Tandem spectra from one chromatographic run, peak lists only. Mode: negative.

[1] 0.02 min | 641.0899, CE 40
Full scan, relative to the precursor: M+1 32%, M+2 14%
(61.9884 40)
(146.9661 21)
(201.0717 244)
(202.0788 1000)
(202.9775 28)
(203.0869 852)

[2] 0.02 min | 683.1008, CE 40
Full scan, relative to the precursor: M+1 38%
(61.9884 37)
(201.0719 252)
(202.0788 1000)
(203.0524 22)
(203.0867 965)

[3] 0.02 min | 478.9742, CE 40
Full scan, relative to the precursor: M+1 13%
(201.0717 238)
(202.0788 1000)
(203.0866 903)

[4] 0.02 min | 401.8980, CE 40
(61.9885 63)
(146.9665 21)
(201.0715 271)
(202.0788 1000)
(203.0869 827)

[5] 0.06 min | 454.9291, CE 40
(61.9883 24)
(201.0719 239)
(202.0788 1000)
(202.9786 32)
(203.0867 965)
(211.8242 23)
(219.0831 24)
(226.9319 65)
(308.9319 23)
(416.4623 20)

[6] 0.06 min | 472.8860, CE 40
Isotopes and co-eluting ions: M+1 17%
(61.9883 22)
(201.0715 244)
(202.0788 1000)
(203.0864 848)
(226.8785 42)
(326.8908 43)

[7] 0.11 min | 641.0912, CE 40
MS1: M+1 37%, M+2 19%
(61.9886 28)
(201.0717 245)
(202.0532 23)
(202.0788 1000)
(203.0506 29)
(203.0870 798)
(324.3086 21)

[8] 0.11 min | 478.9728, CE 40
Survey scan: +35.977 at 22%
(59.0140 37)
(61.9883 39)
(201.0717 239)
(202.0535 25)
(202.0788 1000)
(202.1031 41)
(203.0248 20)
(203.0513 29)
(203.0869 829)
(232.9764 23)

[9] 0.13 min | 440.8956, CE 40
(91.0746 22)
(176.9302 34)
(194.9395 28)
(201.0717 211)
(202.0788 1000)
(203.0866 859)
(358.8912 37)

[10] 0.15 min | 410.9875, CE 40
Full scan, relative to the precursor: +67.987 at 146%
(59.0139 49)
(141.0172 29)
(201.0718 228)
(202.0788 1000)
(202.1729 21)
(202.9780 20)
(203.0867 853)
(208.9695 22)
(246.9823 27)

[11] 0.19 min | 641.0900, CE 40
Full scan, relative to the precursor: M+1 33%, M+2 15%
(61.9885 60)
(89.1096 24)
(180.9074 22)
(185.7745 25)
(201.0721 224)
(202.0788 1000)
(203.0870 787)
(533.3893 25)

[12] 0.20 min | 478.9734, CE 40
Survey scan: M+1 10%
(59.0140 27)
(201.0718 173)
(202.0788 1000)
(203.0867 796)
(276.9200 28)
(334.2031 26)
(464.9681 22)

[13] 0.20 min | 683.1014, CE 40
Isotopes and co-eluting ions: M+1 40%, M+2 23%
(59.0139 45)
(154.9229 28)
(201.0716 212)
(202.0788 1000)
(202.1030 45)
(203.0868 836)
(204.7643 24)
(616.1230 23)

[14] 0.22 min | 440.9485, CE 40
(155.0723 22)
(176.9298 36)
(194.9400 32)
(201.0712 227)
(202.0534 20)
(202.0788 1000)
(203.0867 714)
(276.8871 21)
(276.9440 37)
(294.9002 43)
(300.7503 20)
(358.8909 31)

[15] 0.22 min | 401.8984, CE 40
(51.9342 25)
(61.9885 75)
(146.9660 57)
(201.0717 232)
(202.0788 1000)
(202.1029 44)
(203.0869 739)

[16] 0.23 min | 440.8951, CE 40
(176.9293 76)
(186.0867 36)
(194.9409 54)
(201.0718 263)
(202.0788 1000)
(203.0870 903)
(276.8892 50)
(276.9422 42)
(294.8999 71)

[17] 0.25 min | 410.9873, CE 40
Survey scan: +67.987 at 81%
(59.0141 54)
(61.9888 33)
(141.0170 36)
(147.1037 35)
(201.0723 321)
(202.0788 1000)
(203.0868 843)
(246.9811 66)
(328.9867 38)

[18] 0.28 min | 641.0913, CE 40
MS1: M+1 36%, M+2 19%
(61.9884 47)
(87.9185 24)
(136.8950 23)
(201.0712 239)
(202.0788 1000)
(203.0869 851)
(219.0820 27)
(627.2889 23)

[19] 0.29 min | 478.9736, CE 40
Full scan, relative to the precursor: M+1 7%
(61.9885 26)
(139.9833 22)
(201.0713 224)
(202.0788 1000)
(202.1031 34)
(203.0868 800)

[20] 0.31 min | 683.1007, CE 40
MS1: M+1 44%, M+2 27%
(59.0140 28)
(61.9885 33)
(114.8947 21)
(146.9664 24)
(201.0716 217)
(202.0788 1000)
(203.0871 780)

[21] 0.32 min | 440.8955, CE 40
(61.9885 22)
(176.9298 36)
(194.9397 28)
(201.0716 208)
(202.0788 1000)
(202.9778 23)
(203.0869 845)
(276.9438 25)
(294.8983 31)
(358.8912 41)

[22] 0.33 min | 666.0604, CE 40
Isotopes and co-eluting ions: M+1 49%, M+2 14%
(61.9885 47)
(146.9664 29)
(184.0406 30)
(201.0722 222)
(202.0788 1000)
(203.0868 853)
(388.6870 21)
(606.8300 21)
(666.0596 273)

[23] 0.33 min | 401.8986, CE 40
(61.9885 54)
(201.0723 226)
(202.0788 1000)
(203.0867 830)

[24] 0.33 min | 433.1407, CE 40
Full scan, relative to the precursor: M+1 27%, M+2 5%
(179.0227 32)
(201.0720 27)
(202.0788 140)
(203.0868 124)
(209.0205 1000)
(227.0481 41)
(272.0440 78)
(273.0520 32)
(283.0723 28)
(311.0674 110)
(433.1407 851)

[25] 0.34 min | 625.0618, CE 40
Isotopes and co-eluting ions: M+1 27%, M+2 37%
(59.0139 1000)
(61.9883 51)
(154.9908 21)
(201.0716 128)
(202.0788 506)
(202.1030 22)
(203.0870 448)

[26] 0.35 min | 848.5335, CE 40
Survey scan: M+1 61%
(61.9885 40)
(201.0719 140)
(202.0788 597)
(202.1030 25)
(203.0868 518)
(205.1601 90)
(457.2522 63)
(473.2826 1000)

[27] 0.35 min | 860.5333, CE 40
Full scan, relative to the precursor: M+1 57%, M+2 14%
(53.9211 42)
(61.9884 30)
(201.0718 127)
(202.0788 471)
(202.1027 22)
(203.0867 404)
(469.2521 66)
(485.2825 1000)
(485.3745 21)

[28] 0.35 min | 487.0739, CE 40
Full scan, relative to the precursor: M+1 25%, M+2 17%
(59.0138 1000)
(202.0788 50)
(203.0864 43)

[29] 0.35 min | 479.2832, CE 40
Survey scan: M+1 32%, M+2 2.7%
(96.9601 968)
(201.0713 22)
(202.0788 88)
(203.0864 72)
(479.2834 1000)

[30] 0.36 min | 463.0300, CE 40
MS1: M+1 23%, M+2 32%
(58.0252 24)
(59.0140 30)
(61.9886 23)
(96.9603 271)
(201.0711 231)
(202.0788 1000)
(202.9774 37)
(203.0867 859)
(274.1182 31)
(376.3436 27)

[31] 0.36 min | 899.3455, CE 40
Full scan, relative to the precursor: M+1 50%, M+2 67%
(59.0139 129)
(61.9885 42)
(78.9591 23)
(141.0170 77)
(201.0719 101)
(202.0788 469)
(203.0868 430)
(205.1598 119)
(457.2503 92)
(473.2827 1000)

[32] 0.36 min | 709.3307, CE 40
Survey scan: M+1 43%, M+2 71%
(202.0788 82)
(203.0872 65)
(281.2489 449)
(282.2516 31)
(283.2644 1000)

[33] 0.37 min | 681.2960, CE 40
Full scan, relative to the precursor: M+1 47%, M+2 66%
(202.0788 21)
(253.2177 31)
(255.2332 1000)

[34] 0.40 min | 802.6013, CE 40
(59.0139 308)
(78.9591 139)
(168.0430 40)
(201.0708 76)
(202.0788 289)
(203.0866 226)
(224.0700 25)
(239.2014 39)
(253.2173 1000)
(255.2333 32)
(267.2328 353)
(279.2333 113)
(281.2484 248)
(282.2527 24)
(492.3418 24)
(728.5450 517)
(742.5432 25)
(745.5563 27)

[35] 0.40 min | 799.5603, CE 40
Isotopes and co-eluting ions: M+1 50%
(59.0142 29)
(61.9886 48)
(78.9592 139)
(121.0298 36)
(149.9868 30)
(201.0714 220)
(202.0788 1000)
(203.0867 813)
(253.2175 932)
(255.2344 32)
(279.2352 91)
(281.2491 704)
(680.4103 27)
(725.5318 50)
(742.5389 558)

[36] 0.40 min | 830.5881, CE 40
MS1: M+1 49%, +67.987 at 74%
(59.0139 255)
(61.9885 25)
(78.9591 117)
(168.0437 20)
(201.0726 98)
(202.0788 466)
(203.0870 388)
(224.0706 28)
(253.2177 65)
(267.2332 611)
(267.2693 23)
(279.2329 46)
(281.2486 1000)
(492.3298 24)
(756.5634 437)

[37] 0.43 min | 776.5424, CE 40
(59.0138 235)
(78.9590 125)
(168.0437 34)
(201.0724 41)
(202.0788 212)
(203.0869 159)
(227.2014 111)
(239.2014 24)
(241.2172 96)
(253.2172 1000)
(255.2324 66)
(267.2329 71)
(281.2475 23)
(329.2490 20)
(448.3173 25)
(466.3318 58)
(702.5368 513)
(716.5192 22)

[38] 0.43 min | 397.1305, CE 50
(96.9603 143)
(130.0874 46)
(143.1190 47)
(201.0714 179)
(202.0536 28)
(202.0788 1000)
(202.7842 22)
(202.9773 30)
(203.0866 709)
(225.7590 24)
(314.3192 25)
(322.0159 22)

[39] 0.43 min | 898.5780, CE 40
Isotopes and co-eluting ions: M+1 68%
(59.0139 1000)
(61.9888 21)
(141.0169 547)
(201.0717 113)
(202.0788 587)
(203.0869 481)
(253.2171 26)

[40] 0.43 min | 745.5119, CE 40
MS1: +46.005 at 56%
(59.0140 33)
(61.9885 34)
(78.9592 208)
(152.9958 41)
(168.0437 42)
(201.0715 250)
(202.0557 24)
(202.0788 1000)
(203.0870 778)
(225.1851 37)
(227.2022 154)
(253.2173 571)
(254.2210 63)
(255.2334 283)
(256.2363 168)
(281.2488 724)
(282.2523 358)
(283.2565 39)
(327.2350 50)
(382.8620 26)
(606.8875 26)
(645.5515 30)
(688.4896 216)

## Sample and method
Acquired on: Thermo Orbitrap Exploris 120
Run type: pooled QC
Run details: material: Tumor cells; chromatography: HILIC; Atlantis Premier BEH Z-HILIC Column (2.1 × 100 mm, 1.7 μm)
Dataset: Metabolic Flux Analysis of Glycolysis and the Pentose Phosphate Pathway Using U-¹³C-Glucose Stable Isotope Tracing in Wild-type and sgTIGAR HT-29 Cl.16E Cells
